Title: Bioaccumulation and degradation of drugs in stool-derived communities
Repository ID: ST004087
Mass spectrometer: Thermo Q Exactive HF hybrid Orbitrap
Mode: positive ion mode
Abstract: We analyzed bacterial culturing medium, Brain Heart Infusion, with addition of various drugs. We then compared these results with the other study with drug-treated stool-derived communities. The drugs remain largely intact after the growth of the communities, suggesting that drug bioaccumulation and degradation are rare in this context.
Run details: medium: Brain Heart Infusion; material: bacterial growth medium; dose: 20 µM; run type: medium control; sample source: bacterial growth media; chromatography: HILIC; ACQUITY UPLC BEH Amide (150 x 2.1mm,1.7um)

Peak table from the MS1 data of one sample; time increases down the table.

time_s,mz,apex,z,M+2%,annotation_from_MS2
20,144.9821,2.9e8,1,46,
20,214.0896,1.2e8,1,4,
20,74.0969,3.0e7,-,-,
20,113.9639,2.8e7,1,1,
20,103.9559,2.4e7,-,-,
20,121.9663,1.9e7,-,-,
20,105.9540,1.0e7,-,-,
20,139.9633,5.8e6,1,4,
20,118.0864,5.8e6,1,-,
21,287.8888,3.3e7,1,9,
21,328.9154,2.4e7,1,13,
21,159.9692,2.2e7,-,-,
21,305.8994,1.4e7,-,-,
21,163.1329,1.0e7,-,-,
21,184.9855,1.6e7,1,42,
21,180.9898,7.6e6,-,-,
21,139.9879,5.3e6,1,42,
22,589.3970,6.0e6,1,9,C33H57N4OS2+
22,138.9953,1.2e7,1,-,
23,182.9851,1.2e8,1,-,
23,385.2455,4.1e7,1,9,C19H37N4S2+
23,87.0444,5.7e6,-,-,
23,569.4058,9.7e6,1,-,
23,205.1435,5.7e6,-,-,
23,351.2353,5.0e6,1,-,
24,459.2403,6.2e6,1,-,
24,141.9586,3.3e7,-,-,
24,431.2090,9.3e6,1,-,
24,390.3213,8.0e6,-,-,
24,531.1338,5.7e6,1,-,
24,211.0865,5.2e6,1,-,C13H11N2O+
24,572.1604,5.1e6,1,24,
25,137.1073,2.0e7,-,-,C8H13N2+
25,432.2379,1.6e7,-,-,
25,199.1125,9.5e6,1,-,
25,362.2899,7.0e6,-,-,
25,415.2114,6.5e6,-,-,
25,327.2529,5.1e6,-,-,
25,326.0910,3.8e7,1,-,
25,149.1172,6.6e6,-,-,
25,407.0573,5.7e6,1,46,
25,342.0648,4.9e6,-,-,
25,304.1089,1.6e9,1,2,
25,109.0762,8.7e7,1,-,C6H9N2+
25,607.2111,4.8e7,1,7,
25,276.0779,3.3e7,1,-,
25,76.0263,1.8e7,-,-,
25,76.0277,1.2e7,-,-,
25,258.0671,1.1e7,1,-,
25,79.0216,9.1e6,-,-,
25,135.1016,7.7e6,-,-,
25,404.0337,6.7e6,1,6,
25,154.9902,5.8e6,-,-,
25,445.0604,5.2e6,1,-,
25,461.2944,5.1e6,1,-,
26,211.1441,8.3e7,1,-,
26,110.0202,3.1e7,-,-,
26,328.9153,2.1e7,1,12,
26,98.5123,1.9e7,-,-,
26,352.0954,1.3e7,1,-,
26,287.8888,1.2e7,1,9,
26,102.1280,1.0e7,1,-,C6H16N+
26,84.0812,7.2e6,-,-,
26,113.9639,6.7e6,-,-,
26,111.0919,5.7e6,-,-,
26,197.1285,3.4e7,1,-,
26,345.0532,8.1e6,1,-,
26,60.0449,6.9e6,-,-,
26,265.0972,6.1e6,-,-,
26,305.8992,5.9e6,-,-,
26,167.1179,4.9e6,1,-,
27,245.1285,6.7e7,1,1,
27,79.0217,9.9e6,-,-,
27,105.0371,9.5e6,1,-,
27,156.1020,7.0e6,-,-,C8H14NO2+
27,144.0478,6.6e6,1,-,
27,284.1394,6.5e6,-,-,
27,229.1006,2.0e7,1,-,C10H17N2O2S+
27,152.0706,8.0e6,1,7,C8H10NO2+
28,110.0603,1.5e7,-,-,C6H8NO+
28,153.1023,1.2e7,-,-,C8H13N2O+
28,165.1023,1.2e7,1,-,C9H13N2O+
28,338.0797,6.7e6,-,-,
28,114.0916,5.0e6,-,-,
28,142.0863,1.0e7,1,-,
30,125.0711,5.0e6,1,-,C6H9N2O+
31,241.1547,1.1e7,1,-,C12H21N2O3+
31,202.1438,6.6e6,1,-,C10H20NO3+
31,98.5123,6.3e6,-,-,
31,96.0447,6.1e6,-,-,C5H6NO+
32,139.0866,3.4e7,1,-,C7H11N2O+
32,93.0372,2.5e7,1,4,
32,195.1129,1.4e7,1,2,C10H15N2O2+
32,110.0203,1.1e7,-,-,
32,114.0552,5.7e6,-,-,C5H8NO2+
32,309.0870,4.6e6,1,-,
32,86.0604,2.0e7,1,-,
32,430.2008,1.2e7,1,4,C19H32N3O6S+
32,227.1390,7.0e6,1,-,C11H19N2O3+
32,181.0972,5.4e6,1,-,
